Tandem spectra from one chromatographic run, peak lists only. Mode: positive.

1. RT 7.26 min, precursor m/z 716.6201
(713.4733, 7)
(713.4338, 10)
(701.5383, 13)
(700.6032, 11)
(700.5271, 51)
(699.6509, 7)
(699.5261, 100)
(504.3063, 10)
(503.3021, 10)
(393.2639, 8)
(374.3458, 7)
(337.1049, 9)
(329.3057, 19)
(329.2692, 8)
(310.8626, 7)
(292.1624, 8)
(285.2833, 10)
(265.1642, 15)
(251.0919, 7)
(222.1385, 8)
(221.1388, 20)
(221.0995, 8)
(213.1715, 7)
(177.1125, 21)
(168.1057, 8)
(133.0850, 27)
(125.0920, 7)
(117.0888, 13)

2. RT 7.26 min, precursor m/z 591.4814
(589.3730, 15)
(432.2799, 8)
(430.4065, 11)
(429.3720, 16)
(427.3539, 9)
(415.3265, 9)
(413.3675, 19)
(412.3634, 58)
(411.3629, 100)
(365.1264, 9)
(308.1659, 10)
(295.2128, 9)
(285.7173, 9)
(285.1697, 13)
(279.1180, 9)
(271.2025, 9)
(261.1147, 9)
(239.1268, 10)
(238.1347, 8)
(215.1385, 11)
(193.1218, 9)
(191.1787, 8)
(185.1377, 10)
(181.0991, 9)
(163.1121, 8)
(131.0842, 8)
(109.1002, 10)
(102.0205, 8)

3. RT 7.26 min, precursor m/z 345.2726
(307.1542, 8)
(293.2121, 8)
(258.0266, 8)
(224.1284, 8)
(221.2237, 9)
(220.2134, 8)
(215.1356, 7)
(187.1560, 9)
(167.1439, 8)
(164.0794, 10)
(163.0752, 100)
(106.0369, 8)
(105.0328, 61)

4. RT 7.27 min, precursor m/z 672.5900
(670.3802, 6)
(657.4960, 8)
(656.5043, 32)
(655.4983, 100)
(615.7065, 6)
(569.4386, 8)
(567.4479, 6)
(459.2794, 16)
(441.2623, 8)
(365.1314, 6)
(337.1019, 6)
(331.3073, 5)
(330.3070, 7)
(329.3087, 12)
(309.1893, 7)
(285.2815, 26)
(265.1612, 7)
(250.1226, 6)
(221.1367, 12)
(217.1263, 5)
(177.1080, 15)
(168.1041, 6)
(167.1079, 5)
(163.0776, 5)
(149.1359, 6)
(149.0550, 5)
(135.0997, 10)
(133.0862, 12)

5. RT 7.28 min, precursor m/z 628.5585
(616.8734, 9)
(613.4756, 12)
(612.4748, 39)
(611.4708, 100)
(572.4317, 9)
(569.2156, 9)
(559.3113, 8)
(529.3238, 9)
(523.4135, 14)
(465.2981, 8)
(461.3734, 9)
(415.2495, 19)
(349.1892, 8)
(337.1080, 9)
(329.3032, 15)
(293.2034, 10)
(279.2236, 10)
(265.1561, 14)
(259.2097, 9)
(241.2514, 9)
(221.1350, 20)
(199.0437, 8)
(183.0120, 10)
(177.1120, 21)
(153.0980, 10)
(135.1075, 10)
(133.0892, 15)
(133.0676, 10)

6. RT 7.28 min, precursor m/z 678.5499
(675.1301, 3)
(674.5262, 4)
(674.0301, 3)
(579.4078, 4)
(530.6650, 3)
(465.2081, 3)
(462.3007, 3)
(455.3542, 3)
(447.2359, 3)
(435.3281, 4)
(407.3422, 4)
(389.2642, 4)
(366.1397, 23)
(366.0406, 4)
(365.1351, 100)
(353.2508, 3)
(351.2245, 4)
(339.1183, 5)
(338.1083, 10)
(337.1068, 65)
(293.1932, 3)
(267.2322, 4)
(201.1053, 4)
(199.1167, 4)
(185.0999, 4)
(182.0932, 4)
(163.0766, 3)
(145.0988, 3)

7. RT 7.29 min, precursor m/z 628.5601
(613.4783, 5)
(612.4754, 34)
(611.4728, 100)
(567.4432, 3)
(524.4222, 4)
(494.7477, 3)
(474.1754, 3)
(416.2541, 3)
(415.2533, 22)
(390.8979, 3)
(373.3281, 4)
(371.2274, 6)
(349.2657, 3)
(330.3047, 4)
(329.3075, 8)
(327.2028, 4)
(311.1906, 3)
(309.1853, 4)
(285.2785, 9)
(265.1642, 9)
(241.2520, 5)
(221.1362, 16)
(177.1127, 13)
(161.1162, 4)
(151.1165, 4)
(133.0847, 16)
(97.0968, 3)

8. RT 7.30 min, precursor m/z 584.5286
(568.4534, 34)
(567.5330, 9)
(567.4468, 100)
(435.4028, 7)
(417.3649, 8)
(377.2097, 7)
(371.2268, 22)
(365.1334, 9)
(346.2379, 8)
(345.2476, 8)
(335.1693, 7)
(332.1295, 8)
(327.2037, 8)
(285.2822, 19)
(265.1667, 15)
(261.1115, 11)
(239.1515, 9)
(229.0700, 8)
(223.1354, 8)
(221.1369, 15)
(197.2274, 7)
(178.1121, 12)
(177.1102, 12)
(161.1147, 7)
(159.8226, 9)
(141.1692, 8)
(133.0867, 15)
(115.0716, 7)

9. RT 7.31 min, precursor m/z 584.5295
(569.4490, 9)
(568.4476, 24)
(567.4479, 100)
(524.4244, 4)
(385.3394, 3)
(374.3441, 4)
(371.2275, 14)
(353.2130, 4)
(329.3046, 6)
(327.1969, 8)
(309.1896, 6)
(286.2845, 5)
(285.2769, 14)
(283.1716, 3)
(267.1687, 4)
(265.1693, 9)
(223.0968, 3)
(222.1390, 5)
(221.1387, 9)
(177.1127, 13)
(133.0857, 19)

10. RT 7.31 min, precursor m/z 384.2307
(358.1897, 18)
(353.1873, 28)
(352.3284, 19)
(335.1693, 17)
(320.1582, 18)
(319.1628, 32)
(303.1393, 17)
(301.1454, 17)
(300.1473, 24)
(299.1953, 18)
(272.0691, 100)
(271.2222, 19)
(268.1041, 21)
(253.0840, 17)
(234.0714, 17)
(233.0656, 17)
(228.0720, 17)
(195.1636, 17)
(189.1716, 20)
(183.0470, 18)
(178.9862, 16)
(170.9908, 17)
(168.9947, 21)
(152.9946, 21)
(144.9935, 16)
(140.9802, 21)
(128.9643, 17)
(111.0862, 17)

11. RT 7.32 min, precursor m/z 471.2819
(469.3279, 54)
(424.2482, 57)
(391.2736, 60)
(374.1959, 57)
(356.2018, 66)
(291.1608, 100)
(281.0114, 80)
(256.2061, 66)
(238.2299, 66)
(226.1901, 71)
(225.1536, 57)
(207.1369, 60)
(203.1066, 60)
(188.0875, 54)
(186.0262, 94)
(175.1104, 57)
(174.9867, 63)
(170.1183, 71)
(163.1451, 54)
(153.0930, 66)
(142.9398, 49)
(123.1171, 71)
(110.1055, 66)
(104.9860, 66)

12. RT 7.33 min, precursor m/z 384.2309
(360.8022, 4)
(355.1837, 4)
(335.1696, 7)
(319.1573, 6)
(318.1597, 5)
(313.0999, 4)
(301.1503, 7)
(300.1519, 9)
(299.1850, 6)
(299.1530, 5)
(278.1589, 5)
(274.0733, 6)
(273.0714, 28)
(272.0688, 100)
(252.0908, 5)
(234.0866, 4)
(228.0793, 6)
(216.1839, 5)
(209.1124, 5)
(203.1037, 5)
(201.0376, 5)
(189.0130, 5)
(170.0004, 4)
(163.1122, 4)
(163.0741, 4)
(161.0920, 4)
(141.9617, 4)
(130.9767, 5)

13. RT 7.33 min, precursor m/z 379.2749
(251.0883, 16)
(250.0860, 100)
(233.0787, 4)
(232.0754, 27)
(205.0835, 3)
(204.0804, 17)
(203.0725, 6)
(176.0638, 5)
(105.0316, 4)

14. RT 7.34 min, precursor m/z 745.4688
(743.4610, 8)
(675.5073, 9)
(656.3843, 9)
(654.5874, 9)
(603.3265, 9)
(506.6982, 8)
(504.4271, 11)
(481.2591, 9)
(419.2991, 9)
(385.1960, 38)
(384.1933, 100)
(365.1352, 9)
(338.2121, 8)
(315.2180, 8)
(272.1038, 8)
(259.0817, 8)
(252.1013, 8)
(249.0452, 8)
(245.0854, 8)
(238.2269, 10)
(232.0751, 9)
(213.0497, 8)
(205.1206, 9)
(184.8862, 15)
(172.1133, 9)
(169.0852, 10)
(146.0969, 8)
(133.0929, 11)

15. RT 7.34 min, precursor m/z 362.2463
(337.2015, 7)
(320.2043, 5)
(319.1927, 6)
(318.2025, 4)
(299.2194, 4)
(299.1924, 4)
(281.1769, 4)
(272.1596, 4)
(250.0856, 32)
(243.0947, 4)
(232.0748, 11)
(227.0971, 4)
(222.1267, 4)
(205.0833, 4)
(204.0802, 15)
(203.1434, 4)
(203.0744, 4)
(202.0736, 4)
(179.0554, 3)
(178.0744, 3)
(176.0615, 4)
(169.1059, 5)
(164.0788, 14)
(163.0759, 100)
(161.0819, 4)
(128.0492, 8)
(106.0383, 4)
(105.0330, 68)

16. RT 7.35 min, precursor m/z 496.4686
(482.3950, 4)
(481.3996, 5)
(480.3976, 30)
(479.3956, 100)
(435.3714, 4)
(329.3034, 7)
(286.2735, 3)
(285.2772, 10)
(283.1735, 23)
(241.2506, 4)
(239.1467, 3)
(177.1101, 9)
(134.0867, 4)
(133.0862, 24)

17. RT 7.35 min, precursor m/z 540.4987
(538.3911, 8)
(537.3861, 8)
(525.4251, 12)
(524.4266, 31)
(523.4182, 100)
(489.4723, 7)
(479.3912, 9)
(435.3765, 8)
(373.3443, 10)
(351.2357, 7)
(329.3068, 14)
(327.2023, 33)
(325.2121, 7)
(321.2477, 8)
(309.1858, 9)
(305.1296, 7)
(286.2899, 7)
(285.2769, 8)
(283.2658, 7)
(241.2531, 16)
(222.1178, 6)
(221.1390, 21)
(189.0404, 6)
(177.1170, 13)
(141.1739, 7)
(139.1448, 7)
(133.0859, 21)
(129.0524, 7)

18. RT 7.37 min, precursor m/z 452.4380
(437.3764, 6)
(436.3720, 28)
(435.3674, 100)
(413.3776, 7)
(347.3131, 4)
(329.3087, 5)
(287.2767, 5)
(286.2770, 4)
(285.2778, 9)
(241.2530, 3)
(240.1499, 4)
(239.1497, 29)
(177.1123, 23)
(141.1131, 4)
(133.0876, 17)

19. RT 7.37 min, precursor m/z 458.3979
(456.1776, 58)
(455.3015, 44)
(455.1892, 36)
(447.8078, 42)
(414.3849, 76)
(413.3838, 44)
(413.3393, 53)
(367.1788, 93)
(337.3057, 51)
(337.2290, 53)
(334.1597, 53)
(325.2443, 44)
(316.2296, 47)
(311.1537, 42)
(261.1115, 42)
(241.1604, 44)
(204.9554, 49)
(189.0594, 56)
(187.1478, 44)
(175.1550, 42)
(167.9700, 56)
(154.1749, 51)
(142.0754, 60)
(141.1105, 100)
(139.1119, 49)
(129.0501, 47)
(121.1014, 47)
(95.0873, 47)

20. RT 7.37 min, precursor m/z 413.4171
(411.1794, 39)
(405.9748, 31)
(396.3257, 34)
(395.3679, 100)
(385.2222, 44)
(379.2474, 38)
(372.2444, 34)
(302.2294, 30)
(297.2654, 31)
(287.1980, 34)
(265.2596, 31)
(256.2156, 30)
(253.2115, 30)
(243.1964, 31)
(241.1944, 33)
(241.1727, 36)
(221.1823, 30)
(207.2160, 33)
(205.1917, 39)
(201.1644, 30)
(188.1474, 33)
(177.1342, 38)
(177.0866, 38)
(157.0919, 30)
(129.0682, 30)
(122.9861, 36)
(107.0886, 36)
(95.0853, 38)

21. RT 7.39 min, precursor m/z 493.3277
(491.3770, 6)
(479.3943, 14)
(452.1802, 8)
(451.3660, 6)
(427.1585, 6)
(415.3293, 12)
(414.3250, 24)
(413.3234, 100)
(409.1569, 7)
(311.1572, 7)
(277.2079, 10)
(265.1430, 7)
(230.9636, 7)
(223.1412, 9)
(209.1094, 8)
(207.0787, 9)
(203.0498, 9)
(199.0689, 8)
(192.8870, 9)
(145.1036, 8)
(130.9954, 8)
(121.0992, 8)
(107.0866, 10)

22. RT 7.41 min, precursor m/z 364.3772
(350.3456, 20)
(348.3195, 28)
(347.3138, 80)
(346.3008, 15)
(325.0220, 16)
(285.2833, 12)
(283.1988, 16)
(261.2239, 14)
(258.7617, 17)
(205.2031, 16)
(165.0810, 15)
(151.0967, 100)
(141.1597, 15)
(134.0888, 15)
(133.0874, 60)
(107.0640, 15)
(86.9570, 15)

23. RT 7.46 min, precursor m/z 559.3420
(556.9954, 84)
(539.4308, 71)
(539.3847, 68)
(507.5174, 61)
(507.2889, 81)
(479.3203, 52)
(456.9593, 68)
(455.3356, 94)
(440.3246, 65)
(426.3270, 68)
(391.2831, 42)
(338.9839, 77)
(326.2886, 77)
(313.0048, 65)
(291.1811, 71)
(261.1114, 77)
(239.1422, 61)
(227.1599, 90)
(225.1088, 65)
(195.0593, 61)
(176.1459, 68)
(168.1556, 74)
(155.9923, 81)
(142.9370, 61)
(141.1195, 100)
(109.1007, 61)
(103.0332, 68)

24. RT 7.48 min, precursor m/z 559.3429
(556.0244, 24)
(500.9852, 27)
(479.3195, 31)
(456.3344, 39)
(455.3346, 30)
(439.3405, 32)
(391.2770, 34)
(368.2840, 23)
(347.2504, 23)
(325.2097, 22)
(321.2405, 34)
(309.2790, 32)
(307.1996, 37)
(253.2295, 26)
(252.1611, 23)
(249.1517, 29)
(245.2211, 22)
(239.0836, 37)
(237.0757, 22)
(221.2355, 24)
(211.1702, 23)
(195.0621, 42)
(175.1261, 22)
(163.1502, 25)
(152.1129, 24)
(142.9381, 100)
(121.1042, 26)
(107.0049, 22)

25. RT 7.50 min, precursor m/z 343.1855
(325.1583, 5)
(309.1963, 5)
(303.2278, 5)
(279.2279, 12)
(275.2747, 6)
(265.1852, 5)
(261.2273, 7)
(243.2027, 5)
(214.0899, 6)
(209.1583, 10)
(205.1972, 6)
(199.1307, 5)
(197.0180, 8)
(166.0891, 6)
(165.0784, 6)
(164.0758, 6)
(163.0757, 100)
(157.0895, 7)
(150.1355, 5)
(133.0883, 6)
(127.1037, 6)
(107.0413, 6)
(106.0349, 12)
(105.0331, 43)

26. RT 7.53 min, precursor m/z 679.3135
(637.3021, 23)
(633.9243, 9)
(490.2645, 6)
(465.3796, 7)
(455.1337, 6)
(410.6758, 9)
(407.2981, 7)
(394.0846, 6)
(379.1430, 6)
(368.1491, 6)
(367.2094, 7)
(367.1447, 7)
(366.1405, 58)
(365.1373, 100)
(364.7104, 8)
(339.1158, 7)
(338.1077, 24)
(337.1053, 77)
(301.2279, 7)
(257.2479, 7)
(235.1617, 7)
(199.0381, 7)
(190.1135, 6)
(181.1152, 7)
(168.1118, 7)
(157.0970, 6)
(117.0659, 7)
(112.0880, 7)

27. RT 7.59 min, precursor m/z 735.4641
(731.5954, 16)
(731.0523, 13)
(657.4395, 13)
(655.5138, 13)
(649.3381, 12)
(647.3636, 14)
(634.4652, 18)
(631.4416, 12)
(616.4470, 33)
(615.4434, 100)
(489.3494, 11)
(480.3393, 11)
(473.3143, 11)
(459.4793, 14)
(365.1132, 11)
(310.1971, 11)
(301.0279, 13)
(281.1949, 11)
(265.1002, 11)
(227.1242, 11)
(207.0159, 11)
(205.1976, 12)
(205.1662, 14)
(197.1353, 14)
(180.1426, 11)
(166.0866, 12)
(155.0997, 13)
(141.1054, 11)

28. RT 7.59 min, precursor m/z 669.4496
(669.4570, 12)
(667.4749, 25)
(667.4222, 13)
(661.9438, 10)
(635.4193, 11)
(590.4375, 16)
(589.4272, 100)
(586.4769, 13)
(570.4974, 7)
(570.4452, 8)
(554.7222, 8)
(525.8120, 9)
(441.3268, 8)
(437.8043, 11)
(370.3444, 7)
(370.2296, 9)
(353.0828, 9)
(348.1238, 8)
(343.1077, 8)
(329.2009, 8)
(303.2432, 7)
(283.2617, 22)
(212.1337, 8)
(177.1114, 13)
(175.1144, 7)
(146.0922, 8)
(133.0837, 13)
(105.0349, 9)

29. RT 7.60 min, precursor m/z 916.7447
(807.9636, 18)
(789.9921, 100)
(677.9742, 86)
(675.9807, 33)
(657.9778, 22)
(635.9808, 23)
(570.9534, 19)
(565.9662, 50)
(563.9787, 23)
(545.9567, 22)
(543.9539, 23)
(473.9418, 24)
(453.9474, 41)
(433.9397, 22)
(341.9362, 33)
(339.9382, 27)
(321.9296, 37)
(319.9383, 22)
(298.9100, 17)
(292.9178, 17)
(248.9187, 24)
(247.9315, 55)
(232.9291, 20)
(217.1117, 20)
(208.1360, 18)
(199.9566, 19)
(133.0815, 21)
(97.1047, 19)

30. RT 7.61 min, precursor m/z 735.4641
(732.6270, 10)
(725.4962, 11)
(655.5048, 13)
(635.4683, 19)
(634.4743, 14)
(633.4600, 17)
(631.4341, 11)
(617.4453, 9)
(616.4456, 18)
(615.4442, 100)
(397.2527, 10)
(381.7726, 10)
(365.1408, 12)
(331.1664, 11)
(323.2824, 10)
(313.1985, 10)
(309.0915, 9)
(298.8447, 12)
(287.1463, 9)
(253.1890, 10)
(237.1601, 9)
(232.1892, 10)
(227.1631, 9)
(198.9709, 9)
(193.1247, 11)
(183.0928, 9)
(157.1269, 10)
(133.0883, 9)

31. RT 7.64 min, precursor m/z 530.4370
(514.3655, 20)
(513.3507, 32)
(497.3499, 14)
(495.3416, 23)
(479.8250, 13)
(454.3444, 25)
(453.3323, 100)
(435.3227, 16)
(415.2172, 10)
(393.3087, 11)
(310.2355, 10)
(273.1905, 9)
(263.1613, 17)
(245.1553, 16)
(235.1281, 13)
(225.1550, 9)
(209.1986, 10)
(191.1767, 15)
(185.1277, 21)
(161.1323, 20)
(147.1169, 10)
(142.9394, 10)
(141.1124, 9)
(135.1196, 13)
(131.0834, 12)
(129.0659, 9)
(123.0787, 9)
(121.1000, 10)

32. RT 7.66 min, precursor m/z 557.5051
(555.5649, 4)
(554.4555, 12)
(554.3986, 6)
(537.4412, 6)
(528.0846, 5)
(521.2349, 4)
(519.4026, 5)
(489.7361, 5)
(343.3133, 5)
(323.1427, 5)
(303.2158, 4)
(302.2166, 28)
(301.2103, 100)
(299.2935, 4)
(292.2270, 5)
(267.1671, 4)
(263.2524, 4)
(254.1447, 5)
(251.1959, 4)
(240.2349, 4)
(231.1359, 4)
(228.0478, 4)
(224.1552, 4)
(204.1790, 4)
(177.1124, 4)
(169.1265, 4)
(153.1249, 4)
(107.0886, 6)

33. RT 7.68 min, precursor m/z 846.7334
(829.6190, 100)
(803.1292, 31)
(548.0781, 39)
(463.3616, 30)
(444.3770, 30)
(443.2795, 30)
(409.3150, 31)
(342.2133, 33)
(340.3033, 34)
(338.1060, 34)
(337.1078, 63)
(329.2044, 33)
(313.2055, 36)
(268.0129, 33)
(264.0467, 39)
(233.1658, 52)
(231.1980, 70)
(229.1994, 31)
(207.1360, 37)
(201.1222, 34)
(175.1340, 31)
(173.1527, 87)
(173.0092, 36)
(124.0778, 39)
(123.1163, 37)
(117.0895, 58)
(115.1078, 34)
(101.0588, 31)

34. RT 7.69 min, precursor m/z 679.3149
(677.4049, 5)
(667.4337, 4)
(474.3746, 4)
(472.3544, 3)
(425.2235, 4)
(420.7702, 4)
(367.1425, 12)
(366.1379, 30)
(365.1364, 100)
(345.9605, 5)
(339.1110, 5)
(338.1060, 22)
(337.2456, 3)
(337.1057, 60)
(337.0576, 3)
(335.2869, 4)
(294.1916, 3)
(217.1292, 4)
(206.1470, 4)
(201.1250, 4)
(199.1279, 4)
(193.0031, 3)
(176.1407, 4)
(159.0644, 5)
(133.0791, 4)
(112.0838, 4)
(111.0820, 3)
(105.0675, 4)

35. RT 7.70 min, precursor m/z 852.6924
(850.4904, 46)
(848.6547, 82)
(808.0073, 86)
(760.5698, 54)
(757.5124, 50)
(726.3181, 100)
(720.3289, 71)
(680.0523, 68)
(542.7890, 79)
(489.3097, 68)
(469.3472, 82)
(451.2522, 71)
(443.2586, 71)
(442.2252, 68)
(441.2281, 54)
(425.3137, 100)
(411.3691, 75)
(327.2196, 86)
(175.1340, 79)
(175.1130, 96)
(135.0844, 68)

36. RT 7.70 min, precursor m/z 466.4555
(464.2908, 7)
(463.2503, 8)
(451.4061, 8)
(450.3843, 27)
(449.3838, 100)
(447.3033, 7)
(424.2441, 9)
(417.2334, 7)
(379.8170, 8)
(343.3192, 10)
(321.1302, 8)
(299.2958, 13)
(284.2439, 7)
(279.0617, 7)
(263.2009, 7)
(255.2015, 8)
(239.1466, 37)
(223.0938, 8)
(177.1093, 18)
(173.1373, 8)
(167.1080, 8)
(164.0786, 9)
(161.0971, 9)
(159.0895, 7)
(142.1655, 7)
(141.1574, 7)
(133.0862, 19)
(117.0982, 8)

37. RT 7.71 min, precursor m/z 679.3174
(677.4332, 3)
(625.3848, 4)
(556.8173, 3)
(521.3441, 3)
(468.7701, 4)
(407.2299, 3)
(366.1396, 28)
(365.1353, 100)
(359.8587, 3)
(339.1342, 4)
(338.1103, 9)
(337.1043, 53)
(327.2067, 3)
(309.9730, 3)
(309.2760, 5)
(309.1893, 3)
(305.9047, 3)
(287.6869, 3)
(264.8324, 3)
(229.1603, 5)
(228.1020, 3)
(221.0493, 4)
(207.1246, 3)
(207.1017, 3)
(195.1526, 4)
(147.1159, 3)
(141.1149, 3)
(105.0267, 4)

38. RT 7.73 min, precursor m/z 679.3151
(677.5189, 4)
(677.4446, 4)
(676.6027, 4)
(676.4628, 4)
(675.5640, 4)
(662.1531, 4)
(644.7857, 4)
(455.3737, 3)
(441.2347, 4)
(411.3932, 4)
(368.1892, 4)
(368.1358, 4)
(367.1424, 4)
(366.1387, 34)
(365.1336, 100)
(353.2283, 5)
(339.1231, 5)
(339.0957, 5)
(338.1078, 14)
(337.1044, 77)
(336.0945, 4)
(326.8600, 5)
(287.1609, 4)
(249.0357, 5)
(205.1263, 4)
(134.9597, 4)
(97.0263, 4)

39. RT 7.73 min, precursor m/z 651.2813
(636.4890, 7)
(621.4279, 4)
(570.3357, 4)
(558.4323, 4)
(499.0380, 4)
(492.3138, 4)
(443.3269, 4)
(423.3231, 5)
(409.3511, 4)
(377.2019, 4)
(365.1472, 4)
(359.0858, 4)
(357.2081, 4)
(340.1051, 4)
(339.1159, 7)
(338.1088, 31)
(337.1051, 100)
(317.3006, 4)
(310.2822, 5)
(309.2726, 11)
(291.0386, 5)
(277.2543, 4)
(221.1476, 4)
(209.1554, 4)
(189.0048, 4)
(167.0848, 4)
(159.1120, 4)
(125.1009, 4)

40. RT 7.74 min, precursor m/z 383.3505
(381.3024, 57)
(381.2624, 63)
(381.2072, 100)
(381.1394, 89)
(364.3117, 54)
(361.1799, 74)
(359.1874, 57)
(357.2193, 54)
(345.1176, 66)
(341.1869, 57)
(321.3011, 63)
(319.0632, 54)
(301.2968, 71)
(291.1166, 63)
(269.1403, 57)
(256.0915, 57)
(255.0330, 60)
(247.0565, 54)
(244.0530, 57)
(207.2103, 63)
(198.1386, 63)
(187.1451, 57)
(181.1847, 54)
(175.1471, 74)
(170.0638, 66)
(162.1333, 57)
(129.9869, 57)
(115.9776, 69)

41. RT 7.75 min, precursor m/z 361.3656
(357.2261, 3)
(342.1873, 4)
(323.2858, 3)
(285.1361, 3)
(268.2635, 3)
(211.0200, 3)
(164.0782, 22)
(163.0751, 100)
(151.0994, 6)
(149.1310, 4)
(107.0372, 4)
(106.0603, 4)
(106.0387, 8)
(105.0333, 24)

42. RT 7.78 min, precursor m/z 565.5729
(563.4048, 10)
(548.5170, 9)
(547.5053, 12)
(529.4980, 16)
(309.2785, 17)
(284.2661, 10)
(283.2628, 62)
(279.1945, 6)
(267.2614, 6)
(266.2567, 23)
(265.2515, 100)
(263.1331, 6)
(251.1991, 6)
(248.2482, 8)
(247.2419, 18)
(241.2222, 6)
(227.2032, 6)
(213.1864, 6)
(209.1917, 6)
(199.1683, 10)
(195.1749, 8)
(177.1619, 6)
(173.0954, 6)
(144.1113, 6)
(135.1149, 9)
(125.0957, 11)
(121.0982, 6)
(111.0799, 6)

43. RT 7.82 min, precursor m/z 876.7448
(874.5283, 23)
(873.4331, 29)
(863.4428, 24)
(860.6309, 48)
(859.6360, 100)
(827.5244, 24)
(825.9064, 26)
(823.4797, 24)
(791.5352, 25)
(778.4994, 24)
(572.3222, 25)
(562.4191, 25)
(561.3476, 40)
(481.3287, 29)
(467.3612, 25)
(357.2269, 25)
(351.2095, 25)
(337.0968, 21)
(302.0497, 26)
(289.1996, 26)
(276.1133, 29)
(233.1718, 29)
(175.1472, 24)
(171.1052, 24)
(136.1124, 25)
(121.1015, 34)
(116.0933, 24)
(113.0965, 26)

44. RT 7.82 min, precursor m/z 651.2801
(649.4248, 5)
(635.4240, 3)
(442.3882, 3)
(423.8878, 3)
(407.3622, 5)
(368.2121, 3)
(339.1054, 10)
(338.1095, 20)
(337.3350, 3)
(337.1045, 100)
(337.0356, 3)
(333.2101, 4)
(307.2589, 4)
(307.1632, 4)
(254.1638, 4)
(229.1843, 4)
(220.9754, 3)
(213.1193, 3)
(193.0942, 3)
(187.9811, 4)
(177.1316, 3)
(176.0008, 3)
(163.0715, 4)
(155.0724, 3)
(148.0742, 3)
(137.0954, 4)
(127.0746, 4)
(112.0922, 4)

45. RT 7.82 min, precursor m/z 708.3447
(706.4569, 8)
(705.4543, 11)
(705.3912, 9)
(704.6246, 6)
(562.3531, 8)
(555.8839, 7)
(507.3562, 7)
(444.3433, 7)
(369.1513, 7)
(366.1390, 27)
(365.1367, 100)
(364.0916, 6)
(360.2736, 7)
(297.2860, 8)
(277.1715, 6)
(273.1510, 6)
(262.1471, 7)
(251.1235, 6)
(247.1534, 9)
(242.1866, 7)
(227.1240, 7)
(224.0540, 7)
(219.1702, 6)
(215.1443, 7)
(190.1656, 6)
(166.0942, 6)
(151.1458, 6)
(120.1101, 8)

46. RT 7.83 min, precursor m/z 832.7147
(816.6257, 83)
(815.6069, 100)
(798.5492, 46)
(738.5117, 46)
(441.2725, 48)
(430.2858, 44)
(397.3875, 56)
(377.2021, 50)
(365.1359, 44)
(359.9568, 48)
(338.1134, 44)
(337.1170, 48)
(327.1909, 44)
(307.1963, 44)
(299.2401, 54)
(283.2625, 48)
(269.2840, 44)
(257.1332, 48)
(252.9639, 46)
(231.0877, 52)
(187.0663, 44)
(177.1164, 50)
(173.1531, 48)
(143.1096, 48)
(141.1125, 44)
(135.0775, 44)
(133.0929, 58)
(123.0413, 44)

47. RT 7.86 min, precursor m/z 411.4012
(396.4255, 73)
(385.3436, 51)
(376.9899, 43)
(369.2815, 53)
(347.2000, 41)
(345.2990, 43)
(345.1899, 86)
(329.1685, 41)
(328.1721, 47)
(327.1843, 100)
(272.7013, 47)
(248.1330, 43)
(247.2381, 78)
(230.0432, 43)
(213.1630, 41)
(199.0243, 45)
(193.0170, 47)
(190.0177, 45)
(181.0244, 51)
(173.1348, 39)
(153.0685, 45)
(147.1130, 47)
(142.0813, 41)
(128.9839, 84)
(114.9608, 39)
(107.0805, 45)
(105.0696, 47)
(98.9532, 45)

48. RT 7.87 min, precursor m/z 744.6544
(730.6869, 26)
(729.5805, 34)
(728.5654, 43)
(727.5561, 100)
(675.4560, 24)
(671.3540, 29)
(650.9453, 23)
(647.4708, 36)
(639.5243, 29)
(539.4036, 28)
(518.3070, 23)
(503.3081, 33)
(365.1322, 38)
(364.2285, 34)
(355.2769, 23)
(346.2085, 28)
(333.2139, 26)
(327.1946, 24)
(314.2375, 24)
(309.1920, 34)
(265.1756, 27)
(261.1181, 29)
(221.1362, 30)
(219.1144, 24)
(215.1372, 23)
(210.1114, 24)
(157.1170, 28)
(133.0909, 42)

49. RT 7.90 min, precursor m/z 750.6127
(747.5974, 76)
(746.5895, 70)
(730.5579, 48)
(555.0407, 59)
(531.2975, 50)
(505.3503, 54)
(485.2965, 46)
(445.3669, 46)
(439.2450, 57)
(416.3243, 48)
(392.9016, 46)
(376.7235, 76)
(349.2079, 50)
(347.1784, 50)
(337.1011, 100)
(335.2568, 48)
(301.7321, 54)
(289.2742, 52)
(283.1689, 54)
(272.0777, 48)
(259.1138, 48)
(250.1856, 48)
(243.1501, 50)
(186.1266, 46)
(175.0920, 50)
(133.0838, 54)
(117.0931, 57)
(95.0854, 50)

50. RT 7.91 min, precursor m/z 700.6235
(686.5155, 9)
(685.5375, 8)
(684.5342, 52)
(683.5317, 100)
(681.4168, 8)
(538.9187, 7)
(460.2749, 8)
(459.2794, 11)
(445.9671, 8)
(377.2716, 8)
(365.1397, 8)
(357.3343, 24)
(357.2496, 8)
(337.1016, 9)
(313.3081, 11)
(310.1971, 16)
(309.1933, 10)
(283.1796, 11)
(265.1606, 14)
(265.1335, 7)
(223.0612, 7)
(221.1367, 15)
(206.1385, 7)
(177.1096, 31)
(161.1181, 19)
(135.0914, 8)
(133.0848, 16)
(113.1325, 8)

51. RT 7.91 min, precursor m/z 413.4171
(411.3626, 100)
(411.3007, 5)
(398.4068, 6)
(397.4152, 6)
(396.3669, 13)
(395.3647, 18)
(393.3746, 6)
(388.2137, 6)
(344.0070, 5)
(330.1829, 6)
(309.0041, 6)
(279.3043, 6)
(265.3051, 6)
(265.2565, 6)
(262.2502, 6)
(242.2022, 6)
(241.1979, 10)
(231.1791, 6)
(222.1030, 7)
(201.1646, 7)
(160.9911, 5)
(160.1215, 7)
(159.1134, 5)
(147.1153, 5)
(146.1018, 6)
(135.1158, 6)
(131.0888, 12)
(124.0845, 6)

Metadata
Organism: Homo sapiens
Mass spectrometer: maXis
Study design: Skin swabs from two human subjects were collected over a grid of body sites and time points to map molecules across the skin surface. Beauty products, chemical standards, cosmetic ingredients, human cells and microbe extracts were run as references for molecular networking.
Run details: material: skin swab
Study: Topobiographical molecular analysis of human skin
